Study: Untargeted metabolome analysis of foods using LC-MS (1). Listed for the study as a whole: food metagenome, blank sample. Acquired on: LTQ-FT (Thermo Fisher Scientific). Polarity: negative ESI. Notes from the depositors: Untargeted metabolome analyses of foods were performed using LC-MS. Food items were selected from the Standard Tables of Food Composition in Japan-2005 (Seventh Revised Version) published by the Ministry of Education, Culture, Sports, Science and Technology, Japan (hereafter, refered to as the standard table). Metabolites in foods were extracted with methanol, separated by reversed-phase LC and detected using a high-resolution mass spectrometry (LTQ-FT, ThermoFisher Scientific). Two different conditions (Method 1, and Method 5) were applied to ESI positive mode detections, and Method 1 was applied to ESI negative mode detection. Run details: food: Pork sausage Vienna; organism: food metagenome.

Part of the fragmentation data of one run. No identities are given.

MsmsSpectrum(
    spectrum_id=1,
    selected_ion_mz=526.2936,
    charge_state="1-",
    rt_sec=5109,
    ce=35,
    mass_to_charge=[196.107, 231.188, 279.239, 285.306, 286.323, 329.298, 330.297, 466.427],
    relInt=[5, 3, 4, 33, 14, 100, 34, 3]
)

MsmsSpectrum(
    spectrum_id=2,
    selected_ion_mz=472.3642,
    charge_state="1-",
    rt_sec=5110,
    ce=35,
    mass_to_charge=[178.977, 204.911, 206.064, 229.147, 246.893, 283.194, 284.146, 325.342, 357.379, 385.217, 413.374, 415.199, 416.108, 417.269, 427.181, 427.801, 429.114, 431.428, 435.174, 436.237, 437.451, 438.284, 444.539, 445.374, 455.091, 456.047, 457.190, 458.495],
    relInt=[8, 10, 14, 9, 16, 17, 21, 9, 12, 28, 8, 12, 9, 23, 20, 9, 21, 17, 78, 100, 41, 31, 8, 21, 86, 15, 14, 39]
)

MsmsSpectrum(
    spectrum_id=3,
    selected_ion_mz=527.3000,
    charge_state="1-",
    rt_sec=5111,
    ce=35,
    mass_to_charge=[196.017, 214.098, 231.263, 285.286, 286.279, 329.299, 330.390, 466.307, 467.413],
    relInt=[2, 2, 5, 39, 14, 100, 40, 3, 2]
)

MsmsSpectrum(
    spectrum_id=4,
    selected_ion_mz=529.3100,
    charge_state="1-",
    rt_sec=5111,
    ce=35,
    mass_to_charge=[242.121, 259.243, 303.298, 304.344, 331.388],
    relInt=[3, 10, 100, 25, 4]
)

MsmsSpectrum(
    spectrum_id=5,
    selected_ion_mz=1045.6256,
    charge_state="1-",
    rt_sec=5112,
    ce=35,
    mass_to_charge=[502.490, 526.504, 740.522, 981.081],
    relInt=[100, 8, 7, 7]
)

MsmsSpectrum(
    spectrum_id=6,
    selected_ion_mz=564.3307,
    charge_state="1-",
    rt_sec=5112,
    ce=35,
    mass_to_charge=[504.323, 505.374],
    relInt=[100, 69]
)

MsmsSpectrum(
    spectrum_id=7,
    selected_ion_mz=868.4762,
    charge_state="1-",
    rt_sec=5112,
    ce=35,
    mass_to_charge=[254.158, 278.060, 293.249, 295.079, 309.246, 310.251, 325.179, 353.433, 441.411, 445.450, 489.220, 526.589, 603.762, 654.449, 685.417, 770.709, 784.381, 797.652, 808.880, 809.551, 821.335, 830.138],
    relInt=[7, 2, 8, 5, 4, 41, 100, 3, 3, 2, 3, 6, 2, 2, 3, 2, 3, 3, 6, 9, 3, 3]
)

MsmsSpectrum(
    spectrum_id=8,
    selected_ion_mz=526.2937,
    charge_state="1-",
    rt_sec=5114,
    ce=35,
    mass_to_charge=[242.151, 259.300, 286.318, 303.280, 329.304, 330.310],
    relInt=[4, 9, 4, 100, 4, 17]
)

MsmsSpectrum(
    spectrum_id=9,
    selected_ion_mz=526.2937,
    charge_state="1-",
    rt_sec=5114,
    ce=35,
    mass_to_charge=[196.083, 279.283, 285.308, 286.311, 329.300, 330.357, 466.348, 467.353],
    relInt=[4, 4, 37, 8, 100, 28, 4, 2]
)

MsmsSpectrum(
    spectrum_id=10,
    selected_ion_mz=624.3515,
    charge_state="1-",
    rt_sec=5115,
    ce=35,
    mass_to_charge=[462.376, 534.429],
    relInt=[100, 2]
)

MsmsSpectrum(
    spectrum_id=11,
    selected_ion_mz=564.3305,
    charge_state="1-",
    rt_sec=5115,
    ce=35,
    mass_to_charge=[504.330, 505.359, 547.091],
    relInt=[100, 58, 2]
)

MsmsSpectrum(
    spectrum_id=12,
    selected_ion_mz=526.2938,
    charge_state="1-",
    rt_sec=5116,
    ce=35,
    mass_to_charge=[242.028, 259.313, 286.288, 303.288, 329.303, 330.284, 331.397],
    relInt=[3, 8, 6, 100, 5, 17, 3]
)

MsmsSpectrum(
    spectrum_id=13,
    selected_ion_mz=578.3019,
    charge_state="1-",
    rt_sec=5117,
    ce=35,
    mass_to_charge=[528.360],
    relInt=[100]
)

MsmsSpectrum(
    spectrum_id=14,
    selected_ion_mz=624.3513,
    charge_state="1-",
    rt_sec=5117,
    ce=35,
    mass_to_charge=[462.450, 504.350, 534.468],
    relInt=[100, 3, 3]
)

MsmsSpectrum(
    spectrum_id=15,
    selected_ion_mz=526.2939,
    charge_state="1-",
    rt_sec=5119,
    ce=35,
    mass_to_charge=[196.164, 279.219, 329.369, 465.457, 466.434],
    relInt=[3, 6, 100, 2, 13]
)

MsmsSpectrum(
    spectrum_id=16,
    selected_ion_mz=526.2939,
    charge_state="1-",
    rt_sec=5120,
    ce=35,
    mass_to_charge=[242.141, 285.263, 303.317, 330.392, 331.361, 478.371, 484.163],
    relInt=[2, 3, 100, 3, 3, 2, 4]
)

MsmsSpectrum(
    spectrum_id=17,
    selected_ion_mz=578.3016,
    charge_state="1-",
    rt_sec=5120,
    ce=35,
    mass_to_charge=[528.318],
    relInt=[100]
)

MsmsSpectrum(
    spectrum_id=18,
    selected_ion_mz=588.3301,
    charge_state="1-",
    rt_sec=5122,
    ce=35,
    mass_to_charge=[303.364, 528.286],
    relInt=[3, 100]
)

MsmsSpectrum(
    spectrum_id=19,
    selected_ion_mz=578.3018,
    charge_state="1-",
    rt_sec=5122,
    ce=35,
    mass_to_charge=[528.377],
    relInt=[100]
)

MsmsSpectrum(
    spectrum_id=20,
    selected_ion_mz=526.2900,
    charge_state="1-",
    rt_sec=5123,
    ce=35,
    mass_to_charge=[196.054, 214.199, 231.191, 279.259, 285.278, 329.360, 452.419, 466.417],
    relInt=[2, 3, 3, 7, 26, 100, 4, 22]
)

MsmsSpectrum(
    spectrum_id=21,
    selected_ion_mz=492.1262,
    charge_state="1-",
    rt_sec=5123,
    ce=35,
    mass_to_charge=[454.207, 455.229, 456.233],
    relInt=[42, 22, 100]
)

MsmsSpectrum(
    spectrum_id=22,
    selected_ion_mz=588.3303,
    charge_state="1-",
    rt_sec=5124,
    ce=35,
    mass_to_charge=[528.307],
    relInt=[100]
)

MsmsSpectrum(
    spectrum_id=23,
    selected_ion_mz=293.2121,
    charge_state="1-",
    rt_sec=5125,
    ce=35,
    mass_to_charge=[249.231],
    relInt=[100]
)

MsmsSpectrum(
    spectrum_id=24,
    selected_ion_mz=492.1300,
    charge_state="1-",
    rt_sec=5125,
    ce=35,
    mass_to_charge=[454.212, 455.428, 456.229],
    relInt=[59, 40, 100]
)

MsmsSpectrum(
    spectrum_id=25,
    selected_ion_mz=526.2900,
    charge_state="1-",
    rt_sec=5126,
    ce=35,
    mass_to_charge=[213.995, 231.208, 285.328, 329.365, 438.278, 439.161, 442.302, 452.501, 466.370, 487.789, 508.190],
    relInt=[3, 3, 30, 100, 2, 2, 2, 8, 37, 2, 3]
)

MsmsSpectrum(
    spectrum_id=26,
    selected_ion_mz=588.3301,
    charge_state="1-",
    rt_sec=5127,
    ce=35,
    mass_to_charge=[303.371, 528.341],
    relInt=[3, 100]
)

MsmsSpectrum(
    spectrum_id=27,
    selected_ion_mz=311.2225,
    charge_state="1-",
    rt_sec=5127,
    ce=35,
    mass_to_charge=[249.287, 250.262, 293.261, 294.340],
    relInt=[100, 59, 30, 22]
)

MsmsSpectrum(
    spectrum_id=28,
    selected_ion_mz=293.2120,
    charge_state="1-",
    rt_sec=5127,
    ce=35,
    mass_to_charge=[249.212],
    relInt=[100]
)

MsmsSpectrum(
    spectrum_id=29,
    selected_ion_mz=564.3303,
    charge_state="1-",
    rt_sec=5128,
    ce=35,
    mass_to_charge=[504.332],
    relInt=[100]
)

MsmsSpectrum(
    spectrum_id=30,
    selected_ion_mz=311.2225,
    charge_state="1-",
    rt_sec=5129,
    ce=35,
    mass_to_charge=[249.237, 250.235, 293.263, 294.330],
    relInt=[100, 100, 28, 38]
)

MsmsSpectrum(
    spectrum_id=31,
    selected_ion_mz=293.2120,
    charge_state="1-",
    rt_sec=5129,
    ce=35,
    mass_to_charge=[249.214],
    relInt=[100]
)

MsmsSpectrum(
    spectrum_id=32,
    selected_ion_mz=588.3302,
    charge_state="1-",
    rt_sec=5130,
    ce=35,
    mass_to_charge=[528.350, 529.300],
    relInt=[100, 32]
)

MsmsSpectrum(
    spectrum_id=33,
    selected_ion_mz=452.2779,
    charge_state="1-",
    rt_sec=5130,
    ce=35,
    mass_to_charge=[196.076, 255.256, 256.286],
    relInt=[2, 100, 17]
)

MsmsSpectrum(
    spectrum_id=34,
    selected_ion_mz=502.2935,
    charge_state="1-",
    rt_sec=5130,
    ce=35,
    mass_to_charge=[305.268],
    relInt=[100]
)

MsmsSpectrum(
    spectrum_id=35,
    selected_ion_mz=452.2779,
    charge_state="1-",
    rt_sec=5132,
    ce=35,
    mass_to_charge=[196.064, 255.264, 256.296],
    relInt=[2, 100, 21]
)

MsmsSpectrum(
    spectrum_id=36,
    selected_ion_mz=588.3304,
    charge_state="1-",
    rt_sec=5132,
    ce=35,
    mass_to_charge=[528.345, 529.328],
    relInt=[100, 38]
)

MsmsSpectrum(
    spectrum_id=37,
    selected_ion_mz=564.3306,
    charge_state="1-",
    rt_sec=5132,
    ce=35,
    mass_to_charge=[279.330, 504.329],
    relInt=[2, 100]
)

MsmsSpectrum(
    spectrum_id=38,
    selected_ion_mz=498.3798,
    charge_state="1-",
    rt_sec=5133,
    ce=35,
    mass_to_charge=[201.922, 210.104, 222.050, 244.990, 260.997, 261.989, 282.774, 301.030, 354.953, 366.354, 375.387, 400.050, 419.186, 423.988, 436.459, 438.383, 444.036, 451.965, 453.212, 454.171, 460.223, 462.182, 463.107, 480.189, 481.219, 481.959, 484.366],
    relInt=[13, 5, 7, 5, 9, 6, 2, 3, 5, 2, 3, 5, 9, 5, 8, 100, 3, 12, 2, 6, 23, 33, 15, 29, 44, 5, 18]
)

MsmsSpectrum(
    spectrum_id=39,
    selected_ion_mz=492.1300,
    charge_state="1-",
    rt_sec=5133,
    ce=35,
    mass_to_charge=[454.236, 455.426, 456.214],
    relInt=[51, 19, 100]
)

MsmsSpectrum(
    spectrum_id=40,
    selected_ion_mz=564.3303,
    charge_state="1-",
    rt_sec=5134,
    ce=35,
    mass_to_charge=[504.348],
    relInt=[100]
)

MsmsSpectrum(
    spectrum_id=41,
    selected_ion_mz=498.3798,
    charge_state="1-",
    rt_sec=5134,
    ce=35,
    mass_to_charge=[270.851, 281.152, 309.345, 311.846, 340.226, 342.968, 367.371, 369.234, 393.934, 407.298, 409.243, 419.474, 437.481, 438.374, 443.298, 444.007, 452.274, 455.391, 460.218, 462.052, 462.786, 468.332, 471.319, 480.374, 481.383, 482.390, 483.744, 484.457],
    relInt=[6, 10, 96, 5, 7, 17, 9, 11, 5, 12, 16, 5, 18, 100, 6, 9, 47, 12, 35, 58, 10, 5, 6, 40, 64, 6, 41, 26]
)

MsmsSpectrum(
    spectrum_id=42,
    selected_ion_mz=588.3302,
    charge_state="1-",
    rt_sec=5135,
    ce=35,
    mass_to_charge=[528.303, 529.330],
    relInt=[100, 33]
)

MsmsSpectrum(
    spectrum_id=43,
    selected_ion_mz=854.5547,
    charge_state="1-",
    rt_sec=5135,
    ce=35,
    mass_to_charge=[293.356, 311.253, 399.382, 528.200, 596.702, 702.696, 757.354, 791.410, 793.506, 794.471, 795.565],
    relInt=[3, 100, 3, 10, 2, 2, 3, 3, 3, 5, 2]
)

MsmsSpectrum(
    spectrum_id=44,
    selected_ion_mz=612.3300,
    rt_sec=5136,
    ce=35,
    mass_to_charge=[552.405],
    relInt=[100]
)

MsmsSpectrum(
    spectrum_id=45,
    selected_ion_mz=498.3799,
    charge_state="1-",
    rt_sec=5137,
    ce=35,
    mass_to_charge=[250.194, 255.996, 290.944, 292.714, 307.235, 309.284, 355.034, 395.288, 400.795, 415.937, 425.315, 426.197, 437.538, 439.212, 441.499, 443.963, 452.401, 454.245, 456.195, 460.328, 462.252, 463.976, 471.388, 479.443, 480.291, 481.878, 484.029, 484.725],
    relInt=[9, 7, 6, 9, 7, 100, 11, 5, 8, 10, 22, 20, 13, 5, 13, 10, 11, 17, 15, 43, 70, 10, 10, 25, 53, 12, 7, 9]
)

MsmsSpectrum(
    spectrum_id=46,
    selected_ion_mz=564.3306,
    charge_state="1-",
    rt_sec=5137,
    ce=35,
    mass_to_charge=[504.345, 505.306],
    relInt=[100, 44]
)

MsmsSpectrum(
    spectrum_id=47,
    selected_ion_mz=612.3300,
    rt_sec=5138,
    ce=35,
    mass_to_charge=[552.304],
    relInt=[100]
)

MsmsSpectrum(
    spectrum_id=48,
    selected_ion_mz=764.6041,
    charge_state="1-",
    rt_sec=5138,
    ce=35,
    mass_to_charge=[249.218, 279.242, 311.060, 313.273, 326.187, 352.138, 421.489, 433.368, 436.481, 446.514, 479.392, 480.046, 504.438, 508.926, 660.187, 667.376, 668.113, 688.341, 690.513, 701.664, 703.714, 704.691, 710.345, 718.314, 725.150, 732.264, 746.545, 749.125],
    relInt=[29, 50, 100, 26, 25, 23, 20, 28, 74, 41, 67, 49, 23, 28, 22, 32, 43, 28, 29, 30, 31, 64, 60, 31, 29, 63, 23, 37]
)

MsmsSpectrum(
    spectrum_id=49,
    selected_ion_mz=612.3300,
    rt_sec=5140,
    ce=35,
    mass_to_charge=[551.817, 552.442],
    relInt=[6, 100]
)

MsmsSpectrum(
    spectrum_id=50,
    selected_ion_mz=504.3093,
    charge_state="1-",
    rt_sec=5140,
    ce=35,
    mass_to_charge=[242.206, 279.316, 306.332, 468.284, 469.183],
    relInt=[3, 100, 2, 9, 2]
)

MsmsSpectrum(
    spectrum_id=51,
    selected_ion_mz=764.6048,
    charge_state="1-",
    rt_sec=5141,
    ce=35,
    mass_to_charge=[265.289, 311.295, 317.246, 409.696, 419.899, 434.185, 436.532, 452.656, 471.578, 478.446, 485.312, 486.413, 523.721, 544.268, 570.563, 644.896, 646.643, 664.376, 668.253, 676.210, 704.554, 719.702, 721.174, 726.102, 728.531, 746.433],
    relInt=[25, 12, 10, 30, 18, 100, 24, 7, 34, 22, 13, 17, 5, 5, 10, 9, 8, 12, 29, 16, 37, 10, 14, 18, 90, 14]
)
